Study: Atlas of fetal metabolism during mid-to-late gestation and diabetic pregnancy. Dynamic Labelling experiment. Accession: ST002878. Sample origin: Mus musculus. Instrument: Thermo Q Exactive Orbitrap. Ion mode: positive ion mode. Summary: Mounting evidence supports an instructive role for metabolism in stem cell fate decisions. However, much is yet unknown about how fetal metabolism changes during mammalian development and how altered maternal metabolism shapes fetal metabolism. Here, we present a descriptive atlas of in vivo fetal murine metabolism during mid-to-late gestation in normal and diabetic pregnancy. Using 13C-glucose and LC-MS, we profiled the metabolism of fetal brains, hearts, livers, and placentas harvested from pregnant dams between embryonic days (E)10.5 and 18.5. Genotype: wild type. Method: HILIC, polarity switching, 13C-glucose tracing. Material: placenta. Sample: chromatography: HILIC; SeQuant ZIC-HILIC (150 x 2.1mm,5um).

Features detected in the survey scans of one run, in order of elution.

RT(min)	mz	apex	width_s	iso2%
25.37	229.107	2.9e3	27	-
25.37	178.035	2.6e3	37	-
25.43	526.430	3.1e3	57	-
25.43	178.986	3.0e3	23	-
25.48	126.066	3.1e3	87	-
25.48	199.107	3.1e3	24	-
25.48	279.101	2.9e3	20	-
25.48	283.174	2.8e3	93	-
25.48	213.148	2.8e3	27	-
25.48	214.107	2.7e3	74	-
25.48	179.118	2.5e3	23	-
25.48	313.320	2.4e3	43	-
25.53	95.086	9.5e4	13	-
25.53	112.125	6.5e3	80	-
25.53	280.162	4.2e3	27	-
25.53	108.045	3.4e3	47	-
25.53	426.883	3.2e3	30	-
25.53	113.090	3.2e3	60	-
25.53	184.097	2.9e3	120	-
25.53	197.117	2.5e3	24	-
25.53	112.129	2.5e3	23	-
25.59	99.081	3.5e3	77	-
25.59	181.086	3.4e3	110	-
25.59	186.149	3.1e3	47	-
25.59	246.242	2.8e3	44	-
25.59	130.065	2.8e3	87	-
25.59	277.106	2.4e3	23	-
25.65	95.061	7.9e4	47	-
25.65	251.200	4.4e3	107	-
25.65	88.040	3.5e3	113	-
25.65	615.988	3.2e3	107	-
25.65	217.158	3.1e3	37	-
25.65	276.187	2.8e3	74	-
25.65	231.134	2.6e3	30	-
25.70	95.086	9.9e4	43	-
25.70	90.092	4.9e4	63	-
25.70	202.216	2.0e4	23	-
25.70	171.120	4.6e3	87	-
25.70	308.196	4.4e3	227	-
25.70	165.127	3.4e3	40	-
25.70	340.320	3.4e3	130	-
25.70	294.133	3.1e3	40	-
25.70	486.279	2.4e3	30	-
25.76	225.184	3.6e3	170	-
25.76	101.071	3.5e3	220	-
25.76	249.184	3.2e3	50	-
25.76	275.257	2.7e3	30	-
25.76	198.123	2.3e3	13	-
25.76	139.988	2.3e3	20	-
25.82	228.268	4.6e3	17	-
25.82	134.071	3.5e3	153	-
25.82	221.136	3.0e3	27	-
25.82	149.096	2.9e3	60	-
25.87	546.486	4.7e3	106	-
25.87	120.056	3.2e3	23	-
25.87	150.128	2.9e3	23	-
25.87	253.154	2.9e3	37	-
25.87	194.997	2.8e3	20	-
25.98	95.061	7.3e4	13	-
25.98	176.107	3.6e3	147	-
26.04	165.091	4.0e3	93	-
26.04	120.081	3.8e3	37	-
26.04	113.111	3.7e3	27	-
26.04	81.026	3.3e3	57	-
26.04	252.997	2.7e3	23	-
26.09	200.184	3.8e3	27	-
26.09	218.102	2.8e3	73	-
26.15	212.081	6.6e3	23	-
26.15	257.164	3.9e3	90	-
26.15	285.180	3.9e3	190	-
26.20	429.059	3.0e4	43	79
26.20	181.097	4.2e3	243	-
26.20	212.077	3.6e3	30	-
26.20	253.179	3.6e3	93	-
26.20	224.091	3.2e3	30	-
26.20	222.112	3.0e3	23	-
26.20	279.101	3.0e3	27	-
26.20	272.258	2.9e3	77	-
26.26	158.190	8.0e3	50	-
26.26	174.185	5.8e3	33	-
26.26	168.113	3.6e3	23	-
26.26	130.065	3.3e3	23	-
26.26	163.039	3.2e3	37	-
26.26	163.148	3.1e3	33	-
26.26	277.154	2.8e3	43	-
26.31	253.216	2.9e3	23	-
26.37	112.076	1.1e4	100	-
26.37	158.096	4.1e3	217	-
26.37	421.198	3.4e3	87	-
26.37	98.072	3.1e3	70	-
26.43	186.221	9.7e4	134	-
26.43	95.061	7.8e4	33	-
26.43	426.883	3.6e3	100	-
26.43	299.257	3.5e3	167	-
26.43	196.133	3.0e3	33	-
26.48	212.127	3.9e3	37	-
26.48	165.102	3.6e3	47	-
26.48	289.139	3.3e3	30	-
26.48	137.025	3.2e3	23	-
26.53	170.081	2.9e3	33	-
